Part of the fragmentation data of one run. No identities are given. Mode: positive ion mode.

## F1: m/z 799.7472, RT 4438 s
```text
(756.6670, 1.00)
(781.8069, 0.97)
(547.3806, 0.50)
(627.3143, 0.31)
(755.8676, 0.27)
(658.7286, 0.25)
(667.6007, 0.24)
(733.6281, 0.24)
(571.7693, 0.24)
(788.2755, 0.22)
(780.8596, 0.21)
(581.4805, 0.20)
(743.7885, 0.16)
```

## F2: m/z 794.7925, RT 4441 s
```text
(614.7704, 1.00)
(653.6517, 0.79)
(777.7407, 0.71)
(776.6980, 0.48)
(632.8894, 0.20)
(408.3820, 0.20)
(759.5519, 0.17)
(695.9819, 0.17)
(771.0165, 0.16)
(615.7112, 0.15)
(325.2600, 0.14)
(633.7209, 0.13)
(613.7024, 0.13)
(490.4224, 0.13)
(421.3175, 0.13)
(663.5907, 0.12)
(775.4803, 0.12)
(602.7444, 0.10)
```

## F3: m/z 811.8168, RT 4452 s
```text
(184.0697, 1.00)
(752.5348, 0.75)
(793.7729, 0.60)
(631.6946, 0.54)
(794.6467, 0.51)
(649.6943, 0.43)
(751.6179, 0.25)
(185.0939, 0.24)
(628.6605, 0.23)
(713.8162, 0.18)
(524.3367, 0.17)
(769.7776, 0.15)
(650.5261, 0.12)
(753.7709, 0.12)
(633.6255, 0.12)
(355.3409, 0.10)
(783.9476, 0.10)
(627.9894, 0.09)
```

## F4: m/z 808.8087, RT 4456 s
```text
(184.0721, 1.00)
(749.6108, 0.68)
(790.8879, 0.52)
(628.6555, 0.34)
(625.7018, 0.16)
(748.9751, 0.12)
(646.7283, 0.12)
(526.5139, 0.09)
(783.8699, 0.09)
(602.6698, 0.08)
(692.4934, 0.08)
(415.2242, 0.08)
(535.5983, 0.07)
(772.8801, 0.07)
(311.2933, 0.07)
(792.0342, 0.07)
(778.8359, 0.07)
(542.2723, 0.06)
```

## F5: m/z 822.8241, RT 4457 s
```text
(480.4734, 1.00)
(508.5889, 0.99)
(479.5572, 0.65)
(381.3616, 0.60)
(451.4268, 0.57)
(452.5148, 0.56)
(438.5158, 0.47)
(466.5223, 0.44)
(507.6147, 0.43)
(494.5800, 0.42)
(409.4153, 0.40)
(465.5452, 0.40)
(353.3306, 0.38)
(354.3834, 0.36)
(382.4014, 0.35)
(410.4592, 0.31)
(493.5985, 0.30)
(437.5376, 0.30)
```

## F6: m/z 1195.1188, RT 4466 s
```text
(1178.2671, 1.00)
(1067.1799, 0.51)
(1159.4636, 0.44)
(1133.3696, 0.37)
(1145.4415, 0.36)
(1177.3628, 0.33)
(1137.9215, 0.30)
(649.7607, 0.28)
(1107.1622, 0.25)
(763.8729, 0.24)
(1058.2336, 0.23)
(939.8025, 0.22)
(1134.7911, 0.20)
(1109.2214, 0.19)
(491.4938, 0.19)
(747.9113, 0.19)
(361.3757, 0.19)
(1191.4702, 0.17)
```

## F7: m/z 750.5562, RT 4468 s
```text
(390.2753, 1.00)
(609.6047, 0.94)
(732.7102, 0.57)
(364.2508, 0.40)
(365.3544, 0.34)
(386.3447, 0.25)
(361.3705, 0.22)
(387.3740, 0.17)
(733.7705, 0.17)
(366.3469, 0.17)
(652.7819, 0.14)
(629.6372, 0.06)
(715.3282, 0.05)
(715.9453, 0.04)
(550.2446, 0.04)
(705.4158, 0.04)
(690.8943, 0.04)
```

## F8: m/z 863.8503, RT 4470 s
```text
(845.8167, 1.00)
(452.3717, 0.45)
(777.6866, 0.44)
(731.4474, 0.37)
(478.3494, 0.35)
(807.3683, 0.35)
(714.4606, 0.33)
(524.3479, 0.31)
(759.6378, 0.31)
(846.8698, 0.27)
(239.0525, 0.27)
(776.5514, 0.23)
(453.5299, 0.22)
(751.7495, 0.21)
(567.5598, 0.20)
(847.8141, 0.20)
(384.1124, 0.19)
(315.2812, 0.19)
```

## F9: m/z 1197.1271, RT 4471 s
```text
(1179.8955, 1.00)
(875.9019, 0.33)
(1178.6306, 0.24)
(1155.2466, 0.23)
(1166.4799, 0.18)
(873.7242, 0.15)
(747.9731, 0.15)
(1161.6638, 0.15)
(1137.2451, 0.14)
(842.4843, 0.14)
(731.6927, 0.13)
(1139.1716, 0.12)
(793.9036, 0.12)
(970.8976, 0.12)
(659.5386, 0.11)
(1071.7288, 0.11)
(899.6263, 0.11)
(771.4784, 0.10)
```

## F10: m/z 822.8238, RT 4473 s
```text
(507.5921, 1.00)
(535.6472, 0.88)
(709.8275, 0.67)
(804.9244, 0.48)
(639.5527, 0.46)
(792.6781, 0.45)
(682.0449, 0.44)
(616.7676, 0.42)
(551.7095, 0.41)
(738.8271, 0.39)
(509.5992, 0.38)
(353.2916, 0.37)
(549.5181, 0.36)
(797.1448, 0.35)
(642.5154, 0.34)
(653.2859, 0.34)
(817.3588, 0.34)
(565.5500, 0.33)
```

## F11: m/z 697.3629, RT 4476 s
```text
(323.2835, 1.00)
(680.3290, 0.91)
(599.6238, 0.35)
(679.5184, 0.33)
(340.0159, 0.23)
(678.6917, 0.16)
(311.1918, 0.15)
(637.3900, 0.11)
(305.2525, 0.09)
(249.2518, 0.06)
(639.4869, 0.05)
(491.1731, 0.04)
(627.7383, 0.04)
```

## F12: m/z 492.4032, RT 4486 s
```text
(447.2872, 1.00)
(474.3609, 0.22)
(475.3057, 0.13)
(434.1609, 0.05)
```

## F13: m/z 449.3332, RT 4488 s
```text
(431.4323, 1.00)
(290.0814, 0.65)
(141.1801, 0.62)
(291.1709, 0.43)
(142.1027, 0.40)
(432.3518, 0.34)
(309.1651, 0.30)
(392.9331, 0.17)
(288.9418, 0.17)
(85.1104, 0.16)
(308.2645, 0.15)
(413.4604, 0.15)
(407.3230, 0.14)
(441.0709, 0.14)
(86.1123, 0.13)
(390.7964, 0.13)
(391.4323, 0.12)
(337.3085, 0.11)
```

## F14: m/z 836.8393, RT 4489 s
```text
(184.0728, 1.00)
(185.0760, 0.13)
(225.7599, 0.07)
(561.3755, 0.07)
(494.5396, 0.07)
(830.2123, 0.07)
(462.2536, 0.06)
(407.2345, 0.06)
(813.1034, 0.06)
(829.8087, 0.06)
(283.2229, 0.06)
(340.3317, 0.06)
(810.1900, 0.06)
(150.1259, 0.06)
(196.7678, 0.06)
(224.1906, 0.05)
(104.9226, 0.05)
```

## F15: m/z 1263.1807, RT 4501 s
```text
(1245.3761, 1.00)
(1246.3801, 0.72)
(1232.9607, 0.33)
(1203.4513, 0.29)
(1229.4233, 0.25)
(1205.2637, 0.24)
(1188.4658, 0.14)
(1208.7415, 0.14)
(557.5187, 0.14)
(1039.9756, 0.13)
(1211.4156, 0.13)
(495.4553, 0.12)
(669.6287, 0.11)
(1131.3242, 0.11)
(1253.9060, 0.08)
(1063.0470, 0.07)
(1219.4830, 0.06)
(749.6421, 0.05)
```

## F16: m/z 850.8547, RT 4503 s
```text
(508.5132, 1.00)
(536.6226, 0.77)
(507.5583, 0.53)
(480.5415, 0.50)
(834.1952, 0.39)
(381.4124, 0.36)
(382.3799, 0.33)
(479.5164, 0.26)
(535.6494, 0.26)
(552.7350, 0.23)
(466.5021, 0.21)
(354.3469, 0.21)
(578.6288, 0.19)
(409.4317, 0.17)
(522.6599, 0.16)
(521.5171, 0.15)
(452.3355, 0.13)
(793.5814, 0.12)
```

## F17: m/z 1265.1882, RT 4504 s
```text
(1248.2242, 1.00)
(858.8787, 0.10)
(1247.3124, 0.10)
(1111.0809, 0.09)
(1246.4204, 0.08)
(751.6975, 0.08)
(1220.3422, 0.07)
(1167.8235, 0.06)
(307.3200, 0.06)
(559.5087, 0.05)
(600.6993, 0.05)
(755.9518, 0.05)
(1008.6432, 0.05)
(1230.4125, 0.05)
(676.8765, 0.05)
(757.9639, 0.05)
(1153.3387, 0.04)
(1004.3158, 0.04)
```

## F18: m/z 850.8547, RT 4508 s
```text
(535.6531, 1.00)
(507.6046, 0.92)
(577.6533, 0.68)
(832.5896, 0.59)
(381.3427, 0.53)
(521.6440, 0.41)
(833.7488, 0.28)
(551.7757, 0.27)
(593.5503, 0.22)
(792.5662, 0.18)
(709.5480, 0.17)
(563.7657, 0.16)
(479.3967, 0.16)
(325.2751, 0.16)
(707.7856, 0.15)
(677.4149, 0.14)
(817.0039, 0.14)
(782.7347, 0.13)
```

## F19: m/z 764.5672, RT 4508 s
```text
(184.0728, 1.00)
(623.5010, 0.26)
(185.0763, 0.25)
(102.1276, 0.21)
(186.0773, 0.12)
(93.0702, 0.05)
```

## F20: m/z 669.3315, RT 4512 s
```text
(295.2703, 1.00)
(652.4094, 0.71)
(651.0934, 0.26)
(339.9583, 0.20)
(651.7803, 0.19)
(283.3389, 0.12)
(277.3163, 0.12)
(639.0298, 0.08)
(413.2657, 0.07)
(528.4256, 0.06)
(611.3684, 0.06)
(479.1985, 0.05)
(633.6230, 0.05)
(284.2696, 0.04)
(250.9454, 0.04)
(531.4041, 0.04)
```

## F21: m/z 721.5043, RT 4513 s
```text
(703.6846, 1.00)
(704.7168, 0.99)
(580.5033, 0.45)
(184.1016, 0.40)
(606.7342, 0.20)
(711.3824, 0.14)
(339.4215, 0.12)
(461.5426, 0.11)
(686.7211, 0.10)
(661.5538, 0.10)
(702.6256, 0.08)
(423.3971, 0.08)
(311.2246, 0.08)
(591.5305, 0.07)
(435.2500, 0.07)
(660.9468, 0.07)
(694.6521, 0.07)
(697.8870, 0.06)
```

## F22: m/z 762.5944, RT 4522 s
```text
(183.9828, 1.00)
(745.7285, 0.34)
(744.7021, 0.08)
(185.0303, 0.08)
(577.6400, 0.05)
```

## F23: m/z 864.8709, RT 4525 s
```text
(536.5262, 1.00)
(508.6046, 0.80)
(367.4311, 0.52)
(535.5718, 0.52)
(480.6645, 0.44)
(479.4738, 0.41)
(423.3961, 0.35)
(848.0243, 0.28)
(396.2267, 0.25)
(395.3580, 0.24)
(848.9097, 0.24)
(368.3487, 0.24)
(452.3856, 0.23)
(578.6836, 0.21)
(424.4441, 0.20)
(550.8247, 0.19)
(807.5164, 0.18)
(683.4974, 0.17)
```

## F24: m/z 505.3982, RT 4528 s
```text
(487.4053, 1.00)
(488.3240, 0.25)
(459.4544, 0.16)
(445.4890, 0.15)
(447.5360, 0.11)
(431.0887, 0.10)
(343.1711, 0.08)
(221.1581, 0.08)
(460.3313, 0.07)
(470.2635, 0.07)
(489.0157, 0.06)
(385.9966, 0.05)
(251.1602, 0.05)
(477.8963, 0.05)
(400.0713, 0.05)
(424.6532, 0.04)
(209.0254, 0.04)
(308.2679, 0.04)
```

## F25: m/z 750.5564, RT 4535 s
```text
(390.3260, 1.00)
(609.6316, 0.93)
(364.1887, 0.54)
(732.5981, 0.54)
(365.1950, 0.37)
(733.8359, 0.37)
(387.3601, 0.19)
(361.2626, 0.17)
(366.4049, 0.16)
(707.6000, 0.13)
(386.2829, 0.13)
(731.5919, 0.12)
(652.5704, 0.11)
(691.9442, 0.09)
(392.1815, 0.08)
(687.4259, 0.08)
(494.5812, 0.07)
(546.5935, 0.06)
```

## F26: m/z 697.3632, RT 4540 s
```text
(680.4387, 1.00)
(323.3156, 0.69)
(679.5683, 0.44)
(599.4532, 0.34)
(339.9696, 0.24)
(311.2495, 0.18)
(678.5704, 0.10)
(305.2316, 0.09)
(577.5020, 0.08)
(636.5112, 0.06)
(674.1691, 0.05)
(609.4230, 0.05)
(312.1457, 0.05)
(600.3776, 0.04)
(637.5114, 0.04)
```

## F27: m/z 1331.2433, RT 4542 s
```text
(1315.1790, 1.00)
(1314.0485, 0.17)
(1091.1931, 0.09)
(1301.6732, 0.08)
(1272.4191, 0.08)
(1023.2703, 0.06)
(1022.0563, 0.06)
(415.4094, 0.06)
(549.5756, 0.05)
(1151.3553, 0.05)
(1261.3214, 0.04)
(879.8678, 0.04)
(455.1940, 0.04)
(693.7157, 0.04)
(558.6210, 0.04)
(1233.3080, 0.04)
(382.4115, 0.04)
```

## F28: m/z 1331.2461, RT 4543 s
```text
(1313.7274, 1.00)
(1234.3599, 0.81)
(427.1864, 0.71)
(1283.2236, 0.52)
(1288.2898, 0.48)
(1295.3480, 0.38)
(519.3965, 0.33)
(1095.9397, 0.30)
(1274.3661, 0.30)
(1270.2759, 0.26)
(313.2445, 0.24)
(802.2250, 0.23)
(773.9128, 0.23)
(591.7952, 0.22)
(1303.4503, 0.22)
(431.1261, 0.17)
(1314.3893, 0.15)
```

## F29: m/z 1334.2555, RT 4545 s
```text
(1317.2576, 1.00)
(1274.5875, 0.30)
(1315.7245, 0.28)
(686.6054, 0.18)
(535.0243, 0.15)
(1288.7207, 0.15)
(1011.0713, 0.14)
(408.4073, 0.14)
(887.0297, 0.12)
(1316.4202, 0.12)
(1176.0487, 0.11)
(1278.5712, 0.11)
(348.2666, 0.11)
(493.6575, 0.11)
(769.8723, 0.11)
(449.5128, 0.10)
(450.4579, 0.10)
(1025.0735, 0.10)
```

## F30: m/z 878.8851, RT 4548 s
```text
(793.4828, 1.00)
(861.9576, 0.98)
(535.5406, 0.53)
(508.3308, 0.47)
(862.9177, 0.46)
(606.7182, 0.44)
(410.2922, 0.37)
(819.8823, 0.37)
(680.5411, 0.35)
(580.7532, 0.34)
(871.1311, 0.32)
(607.6377, 0.31)
(379.2856, 0.26)
(681.7894, 0.25)
(636.5508, 0.25)
(521.6166, 0.24)
(805.5537, 0.24)
(438.4997, 0.24)
```

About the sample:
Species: Mus musculus
MS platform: LTQ Orbitrap Velos
Strain: C57BL/6J
Time: 4 days
Material: brain cortex
Treatment: mock (PBS)
Extract: MPLEx chloroform/methanol, lipid phase
Method: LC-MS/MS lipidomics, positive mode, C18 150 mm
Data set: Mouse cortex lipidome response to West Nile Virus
